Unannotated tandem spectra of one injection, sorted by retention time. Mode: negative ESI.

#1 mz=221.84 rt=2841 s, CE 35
203.96 : 100, 203.06 : 80, 216.22 : 11, 206.16 : 10, 221.78 : 9, 178.04 : 8, 205.55 : 7, 137.13 : 7, 186.00 : 6, 177.12 : 3, 201.07 : 3

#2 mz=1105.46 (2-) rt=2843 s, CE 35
1086.62 : 100, 1060.75 : 44, 1036.19 : 19, 1105.36 : 18

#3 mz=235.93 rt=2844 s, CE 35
145.96 : 100, 191.93 : 37, 217.27 : 16, 191.10 : 15, 236.17 : 8, 177.02 : 6, 218.27 : 6, 172.33 : 4, 215.13 : 4, 149.83 : 3, 189.93 : 2, 128.12 : 2, 108.78 : 2, 180.08 : 2, 207.30 : 2, 208.10 : 1

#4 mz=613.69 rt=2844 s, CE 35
573.48 : 100, 567.03 : 62, 569.47 : 55, 517.25 : 53, 460.53 : 49, 613.52 : 44, 568.22 : 43, 545.33 : 40, 594.85 : 36, 592.06 : 31, 597.09 : 30, 605.31 : 26, 503.21 : 24, 536.84 : 8, 538.82 : 8

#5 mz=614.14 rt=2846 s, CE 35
451.67 : 100, 568.14 : 97, 440.20 : 59, 549.73 : 49, 596.49 : 45, 546.92 : 39, 506.92 : 25, 428.28 : 22, 273.03 : 19, 595.73 : 18, 569.90 : 16, 523.93 : 15, 613.89 : 14

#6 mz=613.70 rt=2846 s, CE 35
567.84 : 100, 567.14 : 76, 589.58 : 67, 423.04 : 56, 499.55 : 28, 551.05 : 25, 579.81 : 25, 528.18 : 19, 597.41 : 16, 545.69 : 16, 596.59 : 11, 531.05 : 11, 591.15 : 8, 523.90 : 8, 440.39 : 7

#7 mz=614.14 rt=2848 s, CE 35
465.73 : 100, 578.19 : 100, 468.03 : 97, 567.57 : 80, 595.95 : 63, 568.25 : 55, 545.96 : 45, 569.35 : 43, 465.04 : 37, 404.03 : 35, 557.68 : 33, 532.99 : 32, 407.15 : 29, 479.89 : 26, 539.90 : 21, 529.03 : 15, 593.91 : 10

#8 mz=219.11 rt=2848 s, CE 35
201.08 : 100, 201.92 : 11, 203.12 : 4, 175.01 : 3, 172.95 : 1

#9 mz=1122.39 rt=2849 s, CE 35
1061.09 : 100, 1105.10 : 69, 1102.18 : 38, 1099.05 : 38, 1047.98 : 28

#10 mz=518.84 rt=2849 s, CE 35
501.07 : 100, 490.99 : 39, 464.43 : 35, 473.43 : 28, 472.35 : 25, 497.83 : 24, 475.67 : 21, 429.55 : 19, 297.49 : 15, 262.03 : 15, 422.21 : 15, 477.34 : 13, 291.73 : 12, 450.87 : 11, 466.10 : 11, 481.90 : 11, 410.27 : 9, 483.34 : 9, 501.86 : 6, 496.21 : 4, 459.00 : 4, 347.29 : 4

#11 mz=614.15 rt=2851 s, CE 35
595.87 : 100, 570.80 : 86, 578.50 : 54, 567.75 : 44, 569.69 : 44, 568.55 : 41, 380.11 : 18, 606.71 : 18, 489.33 : 15, 613.92 : 15, 576.08 : 13, 300.17 : 12, 509.99 : 10, 412.37 : 10, 605.53 : 9, 577.90 : 8

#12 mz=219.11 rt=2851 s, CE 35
201.11 : 100, 201.88 : 7, 203.12 : 3, 175.16 : 1, 172.79 : 1

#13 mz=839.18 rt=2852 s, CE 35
821.15 : 100, 791.84 : 72, 821.82 : 62, 815.56 : 17

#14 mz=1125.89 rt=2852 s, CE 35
1056.88 : 100, 1107.07 : 40, 1111.52 : 33, 1044.53 : 15

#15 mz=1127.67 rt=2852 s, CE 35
1102.80 : 100

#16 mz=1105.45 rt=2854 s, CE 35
1066.64 : 100, 1097.21 : 37, 870.37 : 31, 1085.91 : 10, 1071.00 : 9

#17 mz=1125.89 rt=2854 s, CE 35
1089.12 : 100

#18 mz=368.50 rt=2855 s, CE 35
321.97 : 100, 350.04 : 84, 351.09 : 84, 219.87 : 64, 331.59 : 36, 324.04 : 30, 273.00 : 26, 256.96 : 25, 271.96 : 22, 255.20 : 21, 305.29 : 17, 323.01 : 15, 325.05 : 14, 352.36 : 13, 277.99 : 11, 348.98 : 9, 297.47 : 9, 296.52 : 9, 336.50 : 9, 333.11 : 8, 193.20 : 8, 240.06 : 8, 284.05 : 7, 231.94 : 6, 274.27 : 4, 330.38 : 4

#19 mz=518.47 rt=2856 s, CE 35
499.80 : 100, 487.75 : 83, 476.78 : 76, 473.30 : 53, 483.19 : 51, 475.51 : 44, 518.76 : 37, 472.29 : 33, 422.11 : 32, 433.15 : 31, 504.68 : 28, 450.05 : 25, 500.43 : 22, 466.01 : 20, 430.99 : 16, 456.07 : 14, 389.24 : 13, 409.98 : 8, 423.24 : 6

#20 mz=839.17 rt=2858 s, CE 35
596.12 : 100, 839.07 : 88, 808.80 : 80, 795.83 : 69, 792.59 : 57, 655.14 : 47, 820.66 : 24

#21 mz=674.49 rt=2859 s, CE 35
627.97 : 100, 651.91 : 72, 656.01 : 70, 629.03 : 66, 657.09 : 33, 620.46 : 26, 642.51 : 24, 552.04 : 21, 629.84 : 18, 518.81 : 11, 544.03 : 10, 612.71 : 8, 636.15 : 7, 632.74 : 6, 674.87 : 4

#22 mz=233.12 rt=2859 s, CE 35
215.19 : 100, 217.21 : 4, 188.98 : 2, 233.26 : 2, 218.23 : 2

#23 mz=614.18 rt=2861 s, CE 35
568.88 : 100, 568.12 : 83, 595.78 : 63, 557.20 : 63, 586.72 : 52, 298.19 : 51, 613.81 : 45, 577.67 : 44, 597.08 : 42, 524.52 : 41, 585.25 : 34, 569.67 : 27, 385.25 : 20, 547.18 : 17, 500.43 : 12, 371.14 : 11, 572.96 : 9, 399.73 : 7

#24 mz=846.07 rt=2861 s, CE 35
697.80 : 100, 286.37 : 94, 802.47 : 41, 836.42 : 28, 812.01 : 27, 828.92 : 22

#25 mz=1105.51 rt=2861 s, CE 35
1085.87 : 100, 1091.93 : 97, 1087.60 : 54, 975.33 : 43

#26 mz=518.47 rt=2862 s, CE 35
471.98 : 100, 433.17 : 83, 510.92 : 38, 499.90 : 37, 500.90 : 36, 423.23 : 24, 473.28 : 21, 482.01 : 21, 419.59 : 20, 446.05 : 18, 451.12 : 16, 509.93 : 12, 448.76 : 12, 430.12 : 11, 403.23 : 8, 450.11 : 7, 443.97 : 7, 508.95 : 7, 475.11 : 6, 461.13 : 5, 501.59 : 4, 395.03 : 4

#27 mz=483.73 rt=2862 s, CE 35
439.33 : 100, 448.19 : 67, 462.98 : 58, 465.14 : 53, 437.04 : 44, 457.05 : 41, 335.95 : 30, 393.10 : 26, 395.60 : 26, 399.88 : 25, 440.24 : 25, 474.12 : 24, 378.76 : 24, 363.91 : 23, 430.34 : 17, 468.85 : 13, 419.08 : 12, 364.88 : 11, 337.18 : 11, 438.01 : 10, 426.82 : 10, 446.11 : 10, 339.88 : 9, 453.89 : 8, 443.00 : 7, 210.09 : 7, 159.21 : 6, 447.46 : 6, 185.04 : 4, 393.83 : 4, 361.22 : 2, 455.56 : 2

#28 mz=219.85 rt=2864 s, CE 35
201.11 : 100, 202.06 : 24, 203.11 : 3, 220.08 : 1

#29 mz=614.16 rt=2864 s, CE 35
596.43 : 100, 569.26 : 95, 606.42 : 70, 577.16 : 61, 567.96 : 42, 614.22 : 28, 481.75 : 25, 598.07 : 24, 597.25 : 23, 534.01 : 23, 607.58 : 18, 529.90 : 9, 510.38 : 5

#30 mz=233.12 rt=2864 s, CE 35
215.17 : 100, 217.09 : 4, 233.31 : 3, 189.13 : 3, 197.18 : 2, 153.18 : 1, 188.45 : 1, 144.73 : 1

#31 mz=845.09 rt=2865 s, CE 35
711.12 : 100, 825.39 : 64, 799.07 : 47, 782.42 : 42, 781.70 : 40, 787.53 : 30, 678.65 : 21, 780.41 : 18, 827.79 : 13, 806.88 : 11, 817.41 : 5

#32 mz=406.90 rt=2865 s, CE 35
310.90 : 100, 389.12 : 37, 360.25 : 30, 361.32 : 14, 342.51 : 13, 293.08 : 12, 359.60 : 7, 343.78 : 5, 371.04 : 5, 388.24 : 5, 370.18 : 5, 339.28 : 4, 372.09 : 3, 384.56 : 3, 398.56 : 3, 319.43 : 3, 390.46 : 2, 363.05 : 2, 378.52 : 2, 391.45 : 2, 336.24 : 2, 281.09 : 1, 315.45 : 1

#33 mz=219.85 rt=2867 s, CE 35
201.08 : 100, 201.99 : 31, 203.18 : 4, 191.19 : 1

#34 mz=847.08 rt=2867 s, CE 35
783.30 : 100, 800.63 : 58, 819.89 : 47, 810.81 : 30, 775.26 : 23, 802.79 : 21, 778.81 : 19, 672.59 : 14, 761.73 : 12

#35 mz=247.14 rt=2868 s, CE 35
229.20 : 100, 231.25 : 4, 236.82 : 1, 203.14 : 1, 200.88 : 1

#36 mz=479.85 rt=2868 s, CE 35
433.24 : 100, 434.03 : 63, 461.70 : 35, 442.52 : 17, 434.95 : 14, 470.35 : 12, 389.39 : 12, 419.88 : 12, 382.92 : 11, 280.19 : 11, 365.87 : 10, 329.18 : 9, 387.01 : 9, 281.24 : 8, 401.15 : 8, 204.73 : 7, 435.95 : 6, 444.29 : 6, 251.14 : 6, 416.92 : 5, 441.11 : 5, 275.03 : 5, 373.40 : 4, 431.69 : 4, 407.89 : 4, 390.37 : 3, 144.87 : 3, 462.58 : 3, 270.21 : 3, 317.24 : 2, 405.43 : 2, 401.96 : 1

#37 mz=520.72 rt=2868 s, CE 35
435.05 : 100, 475.58 : 50, 460.03 : 49, 501.98 : 45, 502.62 : 44, 477.04 : 38, 371.39 : 37, 474.84 : 30, 391.36 : 25, 451.89 : 21, 439.21 : 20, 401.94 : 19, 446.29 : 15, 484.18 : 15, 503.29 : 15, 489.43 : 15, 511.88 : 14, 491.51 : 13, 449.00 : 13, 455.77 : 12, 500.00 : 7, 448.37 : 4

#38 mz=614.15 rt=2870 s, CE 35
596.12 : 100, 591.99 : 79, 325.47 : 59, 548.06 : 53, 578.41 : 44, 545.86 : 42, 570.72 : 39, 449.93 : 35, 580.99 : 29, 527.79 : 26, 614.07 : 20, 550.10 : 19, 274.94 : 19, 566.14 : 11, 478.27 : 8, 568.04 : 6

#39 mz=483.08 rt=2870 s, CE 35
436.64 : 100, 460.41 : 51, 473.20 : 39, 464.86 : 36, 439.70 : 34, 483.05 : 25, 418.78 : 25, 438.36 : 20, 444.93 : 16, 148.77 : 16, 283.28 : 14, 420.18 : 13, 357.40 : 12, 393.21 : 12, 316.67 : 10, 263.22 : 9, 437.51 : 9, 395.95 : 8, 319.41 : 8, 454.82 : 8, 447.29 : 8, 355.24 : 7, 295.30 : 6, 422.97 : 6, 160.97 : 6, 446.00 : 5, 282.28 : 5, 327.19 : 5, 321.02 : 5, 435.24 : 4, 402.50 : 3, 255.24 : 3

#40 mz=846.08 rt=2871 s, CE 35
823.56 : 100, 727.41 : 70, 747.17 : 54, 829.26 : 45, 827.81 : 45, 799.74 : 28, 828.48 : 26, 514.48 : 21, 790.54 : 13, 802.06 : 8, 817.81 : 7

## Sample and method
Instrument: LTQ-FT (Thermo Fisher Scientific)
Sample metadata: blank or medium control
Dataset: LC-MS analysis of parsley
